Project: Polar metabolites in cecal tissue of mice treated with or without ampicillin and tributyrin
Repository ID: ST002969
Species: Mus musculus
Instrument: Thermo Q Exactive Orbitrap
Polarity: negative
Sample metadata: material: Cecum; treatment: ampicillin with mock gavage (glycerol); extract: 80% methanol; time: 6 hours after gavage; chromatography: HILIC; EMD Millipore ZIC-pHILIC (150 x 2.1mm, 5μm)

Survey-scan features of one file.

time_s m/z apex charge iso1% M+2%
1076 136.052 3.4e4 - - -
1077 546.076 4.3e4 2 43 -
1078 60.977 4.3e4 - - -
1078 159.979 3.7e4 - - -
1079 643.118 5.4e4 1 26 14
1080 147.030 1.9e5 - - -
1080 116.929 9.9e4 - - -
1082 229.046 9.5e4 - - -
1082 190.036 9.3e4 - - -
1082 205.035 3.4e4 - - -
1084 246.992 2.7e5 1 8 5
1084 247.057 9.9e4 - - -
1084 146.961 5.0e4 - - -
1086 168.981 1.8e5 - - -
1086 338.066 9.1e4 1 15 -
1086 115.004 7.8e4 - - -
1086 130.984 5.6e4 - - -
1088 497.115 1.2e5 1 24 6
1088 731.105 9.7e4 1 21 -
1088 791.041 4.5e4 1 43 32
1088 753.086 3.7e4 - - -
1090 236.023 2.0e5 1 8 5
1090 166.975 1.7e5 - - -
1090 61.008 3.6e4 - - -
1090 709.121 1.2e5 1 24 13
1090 588.075 1.2e5 1 15 4
1090 769.060 1.2e5 1 34 18
1090 655.111 7.0e4 1 27 -
1090 693.064 5.9e4 1 20 -
1092 112.052 3.0e5 - - -
1092 671.083 2.5e5 1 24 19
1092 747.078 1.9e5 1 24 18
1092 807.015 7.0e4 1 29 29
1094 275.088 4.2e4 - - -
1094 785.033 1.5e5 1 30 33
1094 709.039 1.4e5 1 32 27
1094 610.114 5.2e4 - - -
1094 844.970 4.5e4 1 33 44
1094 679.068 4.4e4 2 68 -
1095 306.067 9.4e4 2 24 -
1095 261.073 6.7e4 - - -
1096 822.988 7.9e4 1 33 33
1096 717.026 4.6e4 2 55 -
1096 698.048 4.6e4 2 62 -
1096 667.063 4.2e4 - - -
1096 668.060 3.8e4 1 53 -
1096 747.036 3.4e4 - - -
1097 111.009 1.7e5 - - -
1097 96.960 1.7e5 - - -
1097 195.051 8.2e4 - - -
1097 272.089 3.9e4 - - -
1098 706.035 8.9e4 2 47 -
1098 707.035 6.7e4 2 51 -
1098 860.944 5.6e4 1 37 39
1098 755.023 5.1e4 2 50 -
1098 482.961 4.1e4 - - -
1098 774.001 3.8e4 2 48 -
1098 687.557 3.6e4 1 58 -
1099 60.977 3.6e4 - - -
1099 808.974 8.7e4 1 32 52
1099 762.969 5.8e4 1 32 46
1099 725.514 5.4e4 1 64 17
1099 793.972 3.6e4 - - -
1099 470.772 3.5e4 - - -
1101 85.030 2.5e5 1 4 -
1101 170.021 1.1e5 - - -
1101 98.025 8.6e4 - - -
1101 154.062 3.9e4 - - -
1101 307.151 3.6e4 - - -
1101 553.165 3.5e4 - - -
1103 169.098 1.0e5 1 8 -
1103 324.046 8.5e4 2 28 -
1103 554.123 1.9e5 1 21 9
1103 591.174 9.2e4 2 50 -
1105 343.024 1.1e5 - - -
1109 129.014 4.2e4 - - -
1111 98.956 1.2e5 - - -
1111 180.931 9.1e4 - - -
1111 180.921 8.4e4 - - -
1111 302.838 4.4e4 - - -
1113 686.679 4.5e4 - - -
1115 572.707 4.3e4 1 12 40
1117 131.083 1.0e5 - - -
1117 102.963 7.1e4 - - -
1117 518.756 7.7e4 1 9 41
1117 602.718 6.9e4 1 10 49
1117 488.745 6.6e4 1 8 42
1117 490.761 5.2e4 1 7 46
1117 520.772 3.6e4 - - -
1117 460.750 3.6e4 - - -
1119 320.822 5.9e4 - - -
1119 240.875 5.6e4 - - -
1121 268.887 1.8e5 - - -
1121 350.833 1.5e5 - - -
1121 212.921 1.1e5 - - -
1121 184.926 6.5e4 - - -
1121 352.848 5.6e4 - - -
1121 270.885 4.5e4 - - -
1121 135.031 4.4e4 - - -
1121 324.836 3.3e4 - - -
1122 144.954 3.4e5 - - -
1122 238.877 2.7e5 - - -
1122 111.009 2.6e5 1 6 -
1122 139.975 1.9e5 - - -
1122 72.970 1.8e5 - - -
1122 236.861 1.3e5 - - -
1122 160.949 1.2e5 - - -
1122 322.838 1.1e5 - - -
1122 182.910 9.1e4 - - -
1122 296.882 7.5e4 - - -
1122 154.915 5.2e4 - - -
1122 352.831 4.3e4 - - -
1122 125.979 4.1e4 - - -
1122 97.984 4.1e4 - - -
1122 312.937 3.9e4 - - -
1122 238.859 3.4e4 - - -
1124 87.009 3.0e5 - - -
1124 282.866 4.7e4 - - -
1124 198.905 4.2e4 - - -
1124 118.958 4.1e4 - - -
1126 193.024 4.5e4 - - -
1126 60.977 3.7e4 - - -
1127 502.782 3.8e4 1 8 30
1127 472.771 3.7e4 - - -
1128 334.859 1.0e5 - - -
1128 306.864 8.0e4 - - -
1128 304.848 5.0e4 - - -
1128 336.875 3.8e4 - - -
1130 222.903 1.7e5 - - -
1130 252.913 1.2e5 - - -
1130 94.981 9.6e4 - - -
1130 220.887 7.1e4 - - -
1130 280.908 6.4e4 - - -
1131 456.797 3.5e4 - - -
1132 168.952 1.2e5 - - -
1132 166.936 1.0e5 - - -
1132 196.947 1.0e5 - - -
1132 138.941 7.1e4 - - -
1132 184.947 4.5e4 - - -
1133 440.824 3.5e4 - - -
1133 470.834 3.3e4 - - -
1134 73.005 2.0e5 - - -
1134 107.036 1.3e5 - - -
1134 318.885 1.3e5 - - -
1134 290.890 9.0e4 - - -
1134 145.052 5.2e4 - - -
1134 145.014 5.1e4 - - -
1134 320.900 4.6e4 - - -
1134 288.874 4.4e4 - - -
1134 136.052 3.3e4 - - -
1136 236.939 2.0e5 - - -
1136 264.934 1.3e5 - - -
1136 204.913 8.8e4 - - -
1136 166.054 6.7e4 - - -
1136 358.877 3.3e4 - - -
1136 522.847 4.3e4 - - -
1136 454.860 4.2e4 - - -
1138 206.929 2.5e5 - - -
1138 302.911 1.9e5 - - -
1138 113.025 1.2e5 - - -
1138 340.888 7.3e4 - - -
1138 332.922 6.7e4 - - -
1138 590.835 3.7e4 - - -
1140 274.916 1.6e5 - - -
1140 304.927 8.3e4 - - -
1140 272.900 8.1e4 - - -
1140 258.991 7.6e4 - - -
1140 370.898 7.0e4 - - -
1140 244.905 3.3e4 - - -
1140 506.873 7.0e4 1 8 8
1140 448.868 4.9e4 - - -
1140 438.886 4.9e4 1 9 10
1140 468.896 4.6e4 1 10 6
1140 476.863 4.1e4 1 7 8
1140 446.853 3.9e4 1 10 9
1142 342.903 5.4e4 - - -
1142 312.893 3.5e4 - - -
1142 574.861 6.1e4 1 11 6
1142 478.879 4.6e4 - - -
1142 642.849 3.9e4 - - -
1142 546.867 3.9e4 - - -
1142 544.851 3.7e4 - - -
1142 440.902 3.7e4 - - -
1142 514.840 3.3e4 - - -
1144 122.968 2.3e5 - - -
1144 153.981 5.5e4 - - -
1146 73.005 2.8e5 - - -
1146 162.960 1.3e5 - - -
1146 112.946 1.1e5 - - -
1146 89.941 4.7e4 - - -
1146 232.944 4.4e4 - - -
1148 384.935 1.3e5 - - -
1148 296.919 1.1e5 - - -
1148 356.940 1.1e5 - - -
1148 68.996 6.5e4 - - -
1148 254.926 5.1e4 - - -
1148 124.983 4.9e4 - - -
1148 392.901 4.9e4 - - -
1148 422.912 3.7e4 - - -
1148 490.900 1.9e5 1 8 -
1148 452.923 1.5e5 1 8 3
1148 462.905 1.2e5 - - -
1148 460.889 1.2e5 1 8 -
1148 520.910 8.5e4 - - -
1148 468.855 3.3e4 - - -
1150 106.041 3.1e5 - - -
1150 150.962 2.5e5 - - -
1150 128.980 2.1e5 - - -
1150 326.930 2.1e5 - - -
1150 188.939 2.0e5 - - -
1150 354.925 1.8e5 - - -
1150 324.914 1.7e5 - - -
1150 213.086 1.6e5 - - -
1150 113.025 1.3e5 - - -
1150 228.932 1.2e5 - - -
1150 140.978 7.6e4 - - -
1150 157.012 6.0e4 - - -
1150 394.917 5.5e4 - - -
1150 364.906 4.1e4 - - -
1150 145.051 3.7e4 - - -
1150 362.891 3.6e4 - - -
1150 59.985 3.4e4 - - -
1150 558.887 1.6e5 1 10 -
1150 626.875 9.9e4 1 12 5
1150 500.882 6.8e4 1 7 -
1150 498.866 6.8e4 - - -
1150 596.864 6.2e4 - - -
1150 492.916 5.3e4 1 10 -
1152 80.012 2.5e5 - - -
1152 256.927 2.3e5 - - -
1152 168.973 1.7e5 - - -
1152 102.957 1.0e5 - - -
1152 249.964 8.7e4 - - -
1152 144.975 7.7e4 - - -
1152 166.957 7.5e4 - - -
1152 219.953 7.2e4 - - -
1152 206.950 6.4e4 - - -
1152 184.968 6.3e4 - - -
1152 294.903 3.6e4 - - -
1152 88.004 3.5e4 - - -
1152 530.892 9.2e4 1 10 -
1152 528.877 8.7e4 1 13 -
1152 598.880 5.4e4 1 9 -
1152 568.869 4.9e4 - - -
1152 470.871 3.9e4 - - -
1152 536.843 3.8e4 - - -
1153 255.233 3.4e4 - - -
1154 566.854 6.4e4 1 28 -
1154 538.859 3.4e4 - - -
1156 634.841 4.6e4 1 42 -
1156 702.829 3.3e4 1 41 -
1157 146.102 7.8e4 - - -
1157 129.019 6.8e4 - - -
1158 800.827 3.6e4 1 14 25
1158 672.817 3.5e4 1 41 -
1159 61.008 3.7e4 - - -
1160 694.863 6.2e4 - - -
1160 664.852 4.9e4 1 25 -
1160 732.840 3.8e4 1 20 -
1162 762.850 3.9e4 1 15 -
1162 604.831 3.4e4 - - -
1163 824.725 3.7e4 1 15 -
1165 60.977 3.9e4 - - -
1167 73.006 7.9e4 - - -
1169 106.041 2.2e5 - - -
1169 83.025 1.3e5 - - -
1169 107.036 7.9e4 - - -
1169 132.057 4.0e4 - - -
1171 101.024 1.7e5 - - -
1173 61.008 3.5e4 - - -
1175 84.009 3.7e5 - - -
1175 131.083 1.3e5 - - -
1177 183.112 1.7e5 - - -
1177 195.051 6.1e4 - - -
1179 241.092 1.9e5 1 9 -
1179 85.030 5.3e4 - - -
1179 579.028 5.2e4 1 18 26
1181 106.041 2.3e5 - - -
1181 83.025 1.4e5 - - -
1181 147.030 6.8e4 - - -
1181 107.036 6.1e4 - - -
1181 170.997 3.6e4 - - -
1181 322.913 3.5e4 - - -
1181 323.146 3.3e4 - - -
1181 68.014 3.3e4 - - -
1183 129.019 1.5e5 - - -
1183 170.021 1.2e5 - - -
1183 60.977 3.6e4 - - -
1187 103.999 1.1e5 - - -
1187 133.014 6.8e4 - - -
1187 61.008 3.4e4 - - -
1191 73.006 6.9e4 - - -
1193 98.025 8.6e4 - - -
1193 97.012 5.3e4 - - -
1196 90.028 2.0e5 - - -
1196 117.929 1.1e5 - - -
1196 111.009 5.5e4 - - -
1198 254.926 6.8e4 - - -
1200 238.870 4.2e4 - - -
1202 240.871 5.7e4 - - -
1202 237.871 4.4e4 - - -
1202 232.944 4.3e4 - - -
1204 117.929 1.5e5 - - -
1204 234.872 3.9e4 - - -
1206 106.041 1.9e5 - - -
1208 270.900 4.4e4 - - -
1208 135.031 3.5e4 - - -
1210 78.959 1.9e5 - - -
1214 73.006 8.7e4 - - -
1216 164.959 1.3e5 - - -
1218 234.924 5.7e4 - - -
1224 94.981 1.1e5 - - -
1226 106.041 2.0e5 - - -
1226 107.036 9.7e4 - - -
1226 145.051 3.5e4 - - -
1230 111.009 5.5e4 - - -
1230 61.008 3.3e4 - - -
1232 195.906 9.2e4 - - -
1236 117.929 2.0e5 1 11 -
1236 114.934 8.6e4 - - -
1236 118.927 5.1e4 - - -
1238 164.957 2.0e5 - - -
1238 103.999 1.1e5 - - -
1244 73.006 8.9e4 - - -
1244 134.895 6.4e4 - - -
1244 61.008 3.5e4 - - -
1252 111.009 4.3e4 - - -
1252 61.008 3.3e4 - - -
1254 107.036 7.8e4 - - -
1254 132.057 3.4e4 - - -
1258 60.977 3.5e4 - - -
1276 112.052 1.6e5 - - -
1276 98.025 9.1e4 - - -
1276 73.006 8.4e4 - - -
1280 135.031 3.9e4 - - -
1284 107.036 5.0e4 - - -
1290 73.007 7.9e4 - - -
1302 112.937 8.4e4 - - -
1304 83.025 1.3e5 - - -
1304 73.006 7.5e4 - - -
1306 106.041 1.8e5 - - -
1306 107.036 6.6e4 - - -
1308 118.051 7.5e4 - - -
1314 117.929 1.1e5 - - -
1320 61.008 3.3e4 - - -
1330 73.006 8.2e4 - - -
1330 294.953 3.6e4 - - -
1332 118.051 7.6e4 - - -
1336 126.031 1.6e5 - - -
1338 73.007 4.3e4 - - -
1338 60.977 3.6e4 - - -
1354 238.892 5.0e4 - - -
1356 122.025 7.7e4 - - -
1356 142.051 4.7e4 - - -
1358 60.977 3.7e4 - - -
1362 73.007 7.8e4 - - -
1366 122.025 8.5e4 - - -
1374 61.008 3.5e4 - - -
1378 117.929 1.0e5 - - -
1378 111.009 3.9e4 - - -
1380 73.006 8.4e4 - - -
1384 61.008 3.7e4 - - -
1386 112.052 1.4e5 - - -
1390 61.008 3.3e4 - - -
1396 78.959 1.3e5 - - -
1396 143.916 7.0e4 - - -
1401 83.025 1.5e5 - - -
1401 107.036 6.4e4 - - -
1403 106.041 2.3e5 - - -
1403 73.007 7.8e4 - - -
1407 60.977 3.5e4 - - -
1409 112.052 1.3e5 - - -
1411 61.997 1.6e5 - - -
1415 165.019 1.4e5 - - -
1417 126.031 1.5e5 - - -
1419 106.041 1.9e5 - - -
1421 107.036 7.8e4 - - -
1423 73.007 7.9e4 - - -
1425 61.009 3.5e4 - - -
1433 98.025 1.0e5 - - -
1435 73.007 8.4e4 - - -
1441 83.025 1.5e5 - - -
1441 126.031 1.5e5 - - -
1445 121.029 9.6e4 - - -
1447 146.961 7.4e4 - - -
1449 78.959 1.1e5 - - -
1453 83.025 1.5e5 - - -
1459 160.976 8.9e4 - - -
1459 159.979 8.3e4 - - -
1463 73.007 8.2e4 - - -
1463 143.916 5.6e4 - - -
1467 135.031 3.7e4 - - -
1469 122.025 8.4e4 - - -
1475 130.984 1.1e5 - - -
1477 60.977 3.4e4 - - -
1481 98.025 9.8e4 - - -
1481 73.008 7.9e4 - - -
1483 146.046 4.7e4 - - -
1487 78.959 9.5e4 - - -
1487 73.007 8.0e4 - - -
